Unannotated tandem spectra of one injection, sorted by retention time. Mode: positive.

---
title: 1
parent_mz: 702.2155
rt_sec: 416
x: [149.020, 194.983, 223.046, 225.025, 281.038, 284.997, 297.070, 299.050, 341.008, 355.061, 356.061, 357.057, 359.020, 360.019, 361.019, 371.091, 372.092, 429.083]
intensity: [10, 42, 40, 15, 10, 32, 11, 46, 10, 100, 33, 16, 49, 16, 12, 23, 11, 21]

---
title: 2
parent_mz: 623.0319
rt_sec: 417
x: [287.935, 289.930, 331.944, 351.950, 353.948, 373.956, 393.964, 395.960, 413.971, 415.966, 455.982, 457.979, 475.990, 477.985, 540.004, 541.007, 558.016, 623.031]
intensity: [5, 7, 11, 8, 5, 5, 24, 5, 16, 14, 21, 7, 22, 40, 100, 9, 33, 85]

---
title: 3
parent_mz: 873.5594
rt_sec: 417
x: [194.983, 256.941, 274.955, 299.245, 300.252, 401.196, 573.220, 574.221, 575.222, 871.483, 873.559]
intensity: [1, 1, 2, 4, 1, 1, 6, 1, 1, 1, 100]

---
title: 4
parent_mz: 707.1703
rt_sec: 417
x: [194.983, 223.046, 281.040, 285.999, 299.051, 299.244, 300.053, 355.059, 356.060, 357.058, 358.063, 360.024, 361.015, 430.084, 510.453, 523.472, 537.486, 707.170]
intensity: [24, 5, 4, 4, 6, 5, 5, 7, 7, 9, 3, 4, 5, 3, 4, 8, 11, 100]

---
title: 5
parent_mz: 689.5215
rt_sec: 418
x: [84.995, 95.053, 96.996, 108.999, 111.088, 127.012, 137.106, 145.025, 211.188, 285.230, 355.238, 369.255, 370.259, 373.249, 387.265, 523.472, 686.442, 687.452]
intensity: [22, 24, 21, 48, 38, 55, 31, 93, 80, 35, 83, 100, 24, 37, 36, 28, 68, 26]

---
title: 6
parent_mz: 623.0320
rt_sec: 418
x: [269.923, 289.931, 331.944, 333.940, 351.952, 353.947, 393.964, 395.959, 413.971, 415.966, 455.983, 457.977, 475.989, 477.985, 540.004, 541.006, 558.015, 623.032]
intensity: [4, 7, 15, 5, 9, 5, 24, 4, 15, 14, 20, 6, 22, 38, 100, 10, 31, 94]

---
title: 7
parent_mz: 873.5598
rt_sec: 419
x: [274.957, 299.245, 300.249, 573.218, 574.223, 871.475, 873.559]
intensity: [2, 2, 1, 4, 1, 1, 100]

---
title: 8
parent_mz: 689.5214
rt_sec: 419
x: [95.054, 108.998, 109.071, 123.089, 127.012, 137.107, 145.025, 211.187, 225.204, 285.230, 299.245, 355.239, 356.242, 369.256, 370.259, 373.251, 387.267, 686.439]
intensity: [23, 34, 32, 29, 41, 25, 76, 68, 34, 18, 20, 56, 21, 100, 31, 24, 29, 58]

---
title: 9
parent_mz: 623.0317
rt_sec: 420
x: [289.931, 291.925, 331.943, 333.939, 351.952, 353.946, 373.956, 393.963, 413.971, 415.966, 455.983, 457.978, 475.990, 477.986, 540.004, 541.007, 558.015, 623.031]
intensity: [7, 5, 11, 6, 9, 5, 5, 23, 15, 13, 20, 6, 20, 37, 100, 8, 33, 85]

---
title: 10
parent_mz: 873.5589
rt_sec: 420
x: [194.983, 274.955, 299.246, 300.247, 555.216, 573.220, 574.219, 871.476, 873.559]
intensity: [1, 2, 4, 1, 1, 4, 1, 1, 100]

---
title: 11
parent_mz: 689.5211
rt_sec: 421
x: [95.053, 97.069, 108.999, 109.071, 111.087, 127.011, 137.106, 145.024, 207.192, 211.188, 225.204, 285.228, 355.238, 369.256, 373.250, 387.267, 686.441, 687.443]
intensity: [16, 15, 29, 20, 17, 25, 18, 42, 16, 40, 16, 21, 54, 52, 17, 15, 100, 34]

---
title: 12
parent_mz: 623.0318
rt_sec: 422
x: [289.930, 331.945, 351.951, 353.946, 373.955, 393.964, 395.960, 413.971, 415.966, 455.983, 457.980, 475.990, 477.986, 478.983, 540.005, 541.006, 558.015, 623.032]
intensity: [9, 12, 8, 7, 5, 25, 5, 15, 15, 19, 6, 22, 41, 4, 100, 10, 34, 90]

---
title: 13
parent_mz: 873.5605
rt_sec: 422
x: [194.983, 274.955, 299.246, 493.253, 573.219, 574.223, 871.486, 873.559]
intensity: [1, 2, 4, 1, 6, 1, 1, 100]

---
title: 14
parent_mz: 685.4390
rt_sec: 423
x: [84.995, 95.055, 109.073, 111.087, 115.058, 127.012, 145.024, 211.187, 225.203, 230.096, 243.123, 299.246, 355.240, 369.255, 370.259, 373.250, 387.264, 685.438]
intensity: [7, 6, 6, 5, 8, 9, 15, 9, 8, 8, 5, 9, 13, 26, 6, 6, 7, 100]

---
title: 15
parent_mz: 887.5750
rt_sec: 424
x: [194.983, 383.221, 523.467, 717.469, 887.575]
intensity: [2, 1, 1, 1, 100]

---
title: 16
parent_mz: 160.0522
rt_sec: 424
x: [115.026, 117.029, 130.039, 131.049, 132.054, 143.048, 144.054, 160.051]
intensity: [20, 12, 100, 7, 15, 28, 5, 26]

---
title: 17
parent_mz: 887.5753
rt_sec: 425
x: [194.982, 717.470, 887.575]
intensity: [1, 1, 100]

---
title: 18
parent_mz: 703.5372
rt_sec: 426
x: [84.995, 95.054, 108.998, 109.072, 111.087, 123.089, 127.012, 137.106, 145.024, 151.124, 194.982, 207.192, 225.204, 299.245, 369.255, 370.259, 387.266, 388.270]
intensity: [10, 14, 18, 13, 13, 12, 20, 16, 39, 11, 10, 18, 23, 27, 100, 32, 32, 12]

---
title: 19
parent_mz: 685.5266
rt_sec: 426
x: [95.054, 97.069, 108.999, 109.071, 123.088, 127.011, 137.106, 151.122, 183.042, 201.056, 207.192, 225.204, 297.231, 299.246, 300.250, 327.241, 369.255, 370.258]
intensity: [13, 8, 30, 13, 9, 14, 10, 7, 8, 9, 9, 10, 10, 87, 18, 16, 100, 25]

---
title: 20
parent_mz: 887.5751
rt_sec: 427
x: [887.576]
intensity: [100]

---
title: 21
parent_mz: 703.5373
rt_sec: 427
x: [84.995, 95.053, 108.998, 109.072, 111.087, 123.089, 127.011, 137.106, 145.024, 151.123, 207.192, 225.204, 243.216, 299.245, 369.255, 370.259, 387.267, 388.269]
intensity: [14, 13, 16, 14, 14, 16, 25, 17, 46, 14, 20, 22, 9, 21, 100, 27, 32, 9]

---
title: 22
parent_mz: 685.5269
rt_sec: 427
x: [95.054, 108.999, 109.071, 111.087, 123.089, 127.011, 137.106, 183.043, 207.192, 225.203, 243.218, 297.230, 299.246, 300.250, 327.243, 369.256, 370.259, 407.271]
intensity: [13, 25, 10, 12, 10, 14, 10, 8, 10, 8, 6, 7, 85, 20, 17, 100, 23, 6]

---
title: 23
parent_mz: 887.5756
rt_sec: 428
x: [194.983, 887.575]
intensity: [1, 100]

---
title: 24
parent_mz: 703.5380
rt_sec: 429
x: [84.995, 95.054, 108.998, 109.071, 111.087, 123.088, 127.012, 137.106, 145.024, 151.123, 194.982, 207.192, 225.203, 243.215, 299.245, 369.255, 370.258, 387.267]
intensity: [15, 17, 21, 12, 17, 17, 26, 16, 44, 14, 15, 21, 27, 10, 32, 100, 28, 35]

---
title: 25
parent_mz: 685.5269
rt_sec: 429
x: [80.998, 81.037, 95.054, 108.998, 109.071, 123.088, 127.011, 137.107, 183.047, 201.056, 207.190, 243.118, 297.228, 299.246, 300.247, 327.242, 369.255, 370.256]
intensity: [8, 7, 13, 20, 7, 12, 15, 9, 8, 8, 7, 7, 10, 100, 17, 21, 94, 23]

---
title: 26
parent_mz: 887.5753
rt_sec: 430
x: [194.984, 369.255, 887.576]
intensity: [1, 1, 100]

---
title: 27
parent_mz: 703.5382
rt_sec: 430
x: [95.054, 97.070, 108.998, 109.071, 111.087, 123.088, 127.012, 137.107, 145.025, 151.123, 194.983, 207.192, 225.203, 243.216, 299.246, 369.256, 370.259, 387.266]
intensity: [13, 11, 22, 15, 12, 15, 20, 17, 40, 13, 16, 20, 20, 10, 24, 100, 27, 35]

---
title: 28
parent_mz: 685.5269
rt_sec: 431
x: [95.053, 97.070, 108.999, 109.071, 123.089, 127.012, 137.106, 183.044, 207.192, 225.205, 243.212, 297.231, 299.246, 300.250, 327.245, 369.255, 370.258, 685.525]
intensity: [17, 10, 25, 17, 7, 13, 14, 8, 11, 9, 9, 8, 87, 17, 19, 100, 28, 8]

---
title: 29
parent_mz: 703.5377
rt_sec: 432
x: [84.995, 95.054, 97.069, 108.999, 109.072, 111.087, 123.089, 127.012, 137.106, 145.025, 151.124, 194.983, 207.191, 225.203, 299.246, 369.255, 370.259, 387.265]
intensity: [17, 15, 12, 18, 13, 21, 18, 27, 20, 46, 15, 13, 20, 25, 20, 100, 29, 38]

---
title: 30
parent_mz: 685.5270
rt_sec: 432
x: [95.053, 97.068, 108.999, 109.071, 111.087, 123.088, 127.012, 137.105, 183.043, 201.055, 207.192, 225.201, 299.245, 300.248, 327.241, 369.256, 370.258, 685.528]
intensity: [8, 10, 24, 13, 13, 13, 12, 10, 16, 11, 8, 8, 100, 24, 14, 92, 26, 10]

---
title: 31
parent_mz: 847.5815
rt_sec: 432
x: [95.054, 108.999, 123.091, 127.011, 145.025, 183.043, 207.193, 225.205, 297.230, 299.246, 300.249, 327.241, 369.254, 370.259, 387.266, 407.275, 425.285, 443.295]
intensity: [6, 9, 6, 12, 6, 6, 5, 5, 8, 100, 21, 7, 44, 8, 5, 5, 5, 6]

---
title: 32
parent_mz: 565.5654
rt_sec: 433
x: [281.280, 282.266, 283.269, 284.279, 299.294, 300.293, 309.316, 310.299, 311.301, 312.303, 327.327, 328.332, 565.568]
intensity: [13, 82, 20, 3, 18, 3, 16, 100, 22, 3, 16, 6, 5]

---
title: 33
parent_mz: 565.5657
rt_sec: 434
x: [281.282, 282.266, 283.269, 284.277, 299.295, 300.294, 309.314, 310.299, 311.304, 327.329, 328.329, 565.565]
intensity: [12, 100, 23, 6, 27, 5, 14, 93, 30, 18, 5, 8]

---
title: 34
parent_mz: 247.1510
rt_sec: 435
x: [83.026, 103.024, 107.031, 120.053, 124.059, 125.062, 148.061, 154.050, 165.091]
intensity: [3, 4, 8, 11, 100, 5, 22, 4, 10]

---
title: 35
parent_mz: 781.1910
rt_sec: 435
x: [223.048, 224.049, 225.038, 284.997, 286.994, 299.049, 300.048, 301.046, 355.061, 356.061, 357.059, 359.018, 360.018, 361.018, 372.090, 373.089, 431.079, 781.190]
intensity: [12, 5, 9, 10, 7, 16, 7, 14, 29, 22, 31, 10, 8, 8, 5, 7, 7, 100]

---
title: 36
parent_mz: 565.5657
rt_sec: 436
x: [281.283, 282.266, 283.268, 284.279, 299.294, 300.294, 309.315, 310.299, 311.302, 312.307, 327.327, 328.327, 565.565]
intensity: [16, 100, 21, 3, 16, 5, 15, 83, 21, 5, 18, 6, 7]

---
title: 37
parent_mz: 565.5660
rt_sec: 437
x: [281.282, 282.266, 283.269, 284.278, 299.292, 300.296, 309.315, 310.299, 311.303, 312.306, 327.325, 328.328, 565.559]
intensity: [18, 80, 22, 7, 20, 3, 13, 100, 18, 3, 14, 3, 4]

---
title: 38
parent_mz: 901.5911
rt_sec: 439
x: [194.984, 369.258, 387.280, 739.450, 901.591]
intensity: [1, 1, 1, 1, 100]

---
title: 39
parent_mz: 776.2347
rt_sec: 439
x: [167.033, 223.046, 281.038, 284.998, 299.050, 300.047, 301.044, 341.009, 355.062, 356.062, 357.058, 359.024, 360.019, 361.018, 371.091, 372.090, 415.034, 429.084]
intensity: [11, 32, 16, 19, 42, 9, 7, 17, 100, 34, 16, 30, 11, 10, 33, 10, 9, 20]

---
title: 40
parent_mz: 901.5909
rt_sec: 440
x: [194.985, 387.272, 739.450, 901.591]
intensity: [1, 1, 1, 100]

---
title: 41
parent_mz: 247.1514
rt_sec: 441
x: [83.028, 107.031, 120.053, 124.059, 125.064, 148.062, 154.049, 165.090]
intensity: [6, 9, 11, 100, 7, 23, 9, 9]

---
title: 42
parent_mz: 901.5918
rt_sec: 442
x: [162.884, 194.983, 739.454, 739.535, 901.590]
intensity: [1, 1, 1, 1, 100]

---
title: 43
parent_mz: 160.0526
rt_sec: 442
x: [115.025, 117.028, 118.038, 130.038, 131.046, 132.055, 142.039, 143.047, 144.049, 160.052]
intensity: [25, 10, 6, 100, 10, 31, 5, 27, 9, 28]

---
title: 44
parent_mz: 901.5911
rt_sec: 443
x: [190.880, 370.257, 523.464, 739.456, 901.590]
intensity: [1, 1, 1, 1, 100]

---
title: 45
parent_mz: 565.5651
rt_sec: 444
x: [281.285, 282.266, 283.269, 284.279, 299.293, 300.295, 309.316, 310.300, 311.302, 312.307, 327.326, 328.330]
intensity: [11, 100, 19, 4, 24, 4, 13, 83, 27, 7, 18, 7]

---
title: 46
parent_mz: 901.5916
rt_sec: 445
x: [194.982, 198.954, 387.272, 523.468, 739.452, 901.590]
intensity: [1, 1, 1, 1, 4, 100]

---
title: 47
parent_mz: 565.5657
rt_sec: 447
x: [281.282, 282.266, 283.269, 284.279, 299.295, 300.298, 309.313, 310.298, 311.301, 312.312, 327.327, 328.332, 565.563]
intensity: [17, 97, 26, 4, 17, 7, 12, 100, 27, 5, 12, 4, 4]

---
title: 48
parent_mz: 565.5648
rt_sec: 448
x: [281.282, 282.266, 283.269, 284.280, 299.293, 300.294, 309.315, 310.299, 311.302, 312.309, 327.326, 565.571]
intensity: [11, 100, 26, 5, 22, 6, 14, 87, 19, 5, 16, 3]

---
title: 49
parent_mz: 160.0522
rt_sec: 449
x: [115.024, 117.029, 130.038, 131.046, 132.055, 142.040, 143.047, 160.052]
intensity: [27, 10, 100, 13, 28, 13, 44, 38]

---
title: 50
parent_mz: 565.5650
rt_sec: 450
x: [281.283, 282.267, 283.270, 284.284, 299.294, 300.297, 309.316, 310.299, 311.301, 312.307, 327.326, 328.329, 565.569]
intensity: [21, 100, 20, 3, 21, 5, 14, 97, 22, 3, 14, 4, 5]

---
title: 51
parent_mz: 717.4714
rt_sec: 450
x: [194.982, 237.063, 359.022, 497.276, 523.471, 524.477, 545.452, 717.473]
intensity: [100, 4, 4, 6, 16, 6, 3, 16]

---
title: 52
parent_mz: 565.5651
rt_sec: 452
x: [281.281, 282.265, 283.268, 284.280, 299.293, 300.296, 309.314, 310.300, 311.300, 312.312, 327.325, 328.330, 565.566]
intensity: [13, 100, 17, 7, 22, 6, 17, 91, 25, 5, 21, 5, 4]

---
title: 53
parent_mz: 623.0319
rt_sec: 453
x: [269.923, 289.931, 331.944, 333.937, 351.951, 373.955, 393.963, 395.960, 413.972, 415.965, 455.983, 457.977, 475.990, 477.985, 540.004, 541.005, 558.015, 623.031]
intensity: [5, 8, 12, 5, 9, 5, 25, 5, 14, 13, 18, 7, 22, 38, 100, 9, 32, 91]

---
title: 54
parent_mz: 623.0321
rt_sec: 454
x: [289.931, 290.912, 329.947, 331.943, 351.951, 373.957, 393.963, 395.960, 413.970, 415.966, 455.983, 457.977, 475.989, 477.986, 540.004, 541.005, 558.015, 623.032]
intensity: [10, 5, 5, 12, 8, 5, 23, 5, 15, 13, 21, 6, 24, 41, 100, 9, 31, 80]

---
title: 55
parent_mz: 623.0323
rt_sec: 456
x: [125.964, 269.924, 289.931, 329.947, 331.944, 351.951, 373.958, 393.964, 413.971, 415.967, 455.984, 457.979, 475.990, 477.985, 540.004, 541.004, 558.015, 623.032]
intensity: [5, 5, 8, 5, 11, 9, 5, 26, 15, 12, 20, 6, 21, 38, 100, 9, 31, 85]

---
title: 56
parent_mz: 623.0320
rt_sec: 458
x: [269.922, 289.931, 291.926, 331.942, 351.951, 353.949, 373.956, 393.964, 413.971, 415.967, 455.983, 457.980, 475.991, 477.987, 540.004, 541.008, 558.015, 623.033]
intensity: [5, 9, 5, 12, 10, 5, 5, 25, 15, 13, 19, 7, 23, 41, 100, 11, 34, 90]

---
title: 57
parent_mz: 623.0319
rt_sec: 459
x: [287.936, 289.929, 329.949, 331.944, 351.950, 373.956, 393.963, 395.959, 413.970, 415.965, 455.983, 457.978, 475.990, 477.986, 540.004, 541.007, 558.015, 623.031]
intensity: [6, 8, 5, 13, 7, 5, 21, 5, 15, 14, 20, 6, 24, 40, 100, 9, 35, 94]

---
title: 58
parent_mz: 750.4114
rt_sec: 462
x: [198.956, 579.459, 580.467, 709.382, 710.386, 711.381, 712.385, 713.390]
intensity: [5, 9, 4, 100, 45, 57, 18, 5]

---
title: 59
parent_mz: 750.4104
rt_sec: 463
x: [198.955, 579.464, 580.456, 709.383, 710.385, 711.382, 712.383]
intensity: [5, 10, 5, 100, 50, 55, 23]

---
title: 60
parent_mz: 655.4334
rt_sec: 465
x: [213.143, 228.130, 244.112, 245.116, 310.206, 443.288, 445.268, 446.269, 447.270, 460.291, 461.295, 462.297, 478.305, 655.433]
intensity: [3, 3, 11, 4, 4, 4, 34, 11, 3, 89, 33, 7, 4, 100]

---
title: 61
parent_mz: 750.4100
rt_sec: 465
x: [198.956, 579.462, 709.383, 710.386, 711.384, 712.385, 713.378]
intensity: [5, 5, 100, 48, 50, 25, 4]

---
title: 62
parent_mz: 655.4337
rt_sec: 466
x: [169.111, 244.113, 283.251, 417.235, 443.291, 445.269, 446.270, 460.289, 461.293, 462.304, 478.302, 655.435]
intensity: [4, 8, 4, 7, 3, 34, 10, 100, 31, 4, 4, 94]

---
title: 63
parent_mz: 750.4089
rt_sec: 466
x: [709.383, 710.387, 711.383, 712.383]
intensity: [100, 44, 51, 21]

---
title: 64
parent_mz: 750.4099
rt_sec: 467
x: [198.953, 695.353, 709.382, 710.385, 711.383, 712.385, 713.384]
intensity: [3, 3, 100, 53, 56, 23, 4]

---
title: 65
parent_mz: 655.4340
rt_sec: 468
x: [169.114, 228.131, 244.112, 245.108, 255.122, 273.138, 417.235, 443.290, 445.266, 446.273, 460.291, 461.293, 462.297, 478.304, 653.496, 655.435]
intensity: [3, 3, 10, 6, 6, 3, 9, 4, 32, 11, 96, 31, 9, 4, 3, 100]

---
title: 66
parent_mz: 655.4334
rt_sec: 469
x: [244.117, 245.098, 273.131, 283.250, 311.287, 445.265, 446.268, 460.292, 461.293, 478.304, 593.466, 655.431]
intensity: [20, 10, 6, 6, 7, 31, 9, 96, 37, 6, 6, 100]

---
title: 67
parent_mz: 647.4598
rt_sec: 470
x: [189.143, 196.977, 244.113, 291.104, 292.104, 347.167, 348.168, 441.287, 442.295, 591.401, 608.419, 645.574, 647.458]
intensity: [6, 4, 5, 7, 5, 23, 4, 23, 6, 6, 9, 4, 100]

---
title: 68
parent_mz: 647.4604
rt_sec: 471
x: [147.091, 148.098, 189.143, 244.115, 291.104, 347.166, 348.174, 385.225, 441.288, 442.290, 585.526, 591.404, 608.425, 647.459]
intensity: [10, 3, 6, 6, 5, 14, 4, 5, 20, 8, 3, 4, 9, 100]

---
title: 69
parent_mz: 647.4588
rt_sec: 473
x: [147.091, 189.142, 244.117, 291.101, 347.168, 348.166, 385.226, 403.230, 441.288, 442.293, 535.330, 592.392, 608.421, 609.429, 645.360, 645.411, 645.487, 647.456]
intensity: [6, 7, 4, 7, 12, 3, 3, 2, 15, 6, 2, 2, 14, 5, 3, 3, 2, 100]

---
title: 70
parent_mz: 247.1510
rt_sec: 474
x: [107.030, 120.052, 124.059, 125.061, 148.062, 154.051, 165.090, 189.091]
intensity: [10, 4, 100, 5, 24, 4, 11, 3]

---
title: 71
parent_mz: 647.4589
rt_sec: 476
x: [147.092, 189.145, 197.108, 244.113, 291.099, 347.167, 348.177, 385.219, 441.286, 442.290, 443.297, 532.248, 591.395, 608.421, 609.425, 645.383, 645.451, 647.458]
intensity: [6, 5, 3, 3, 5, 14, 3, 2, 13, 11, 2, 2, 5, 9, 4, 4, 3, 100]

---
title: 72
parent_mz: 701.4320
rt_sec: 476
x: [194.983, 299.049, 355.059, 509.454, 535.426, 645.368, 646.371, 647.375, 701.439]
intensity: [22, 3, 4, 6, 7, 100, 37, 6, 4]

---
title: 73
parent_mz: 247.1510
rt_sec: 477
x: [83.026, 107.029, 120.053, 124.059, 125.062, 148.062, 165.090]
intensity: [5, 10, 5, 100, 5, 20, 6]

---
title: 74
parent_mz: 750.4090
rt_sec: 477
x: [709.382, 710.385, 711.382, 712.385, 713.384]
intensity: [100, 50, 58, 21, 4]

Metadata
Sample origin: Micrococcus sp.
Acquired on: impact HD
Medium: TSB
Setting: human skin isolate
Material: culture extract of skin isolate
Extract: SPE HLB, 100% MeOH elution
Dataset: Human Skin Microbiome Isolates
Tags: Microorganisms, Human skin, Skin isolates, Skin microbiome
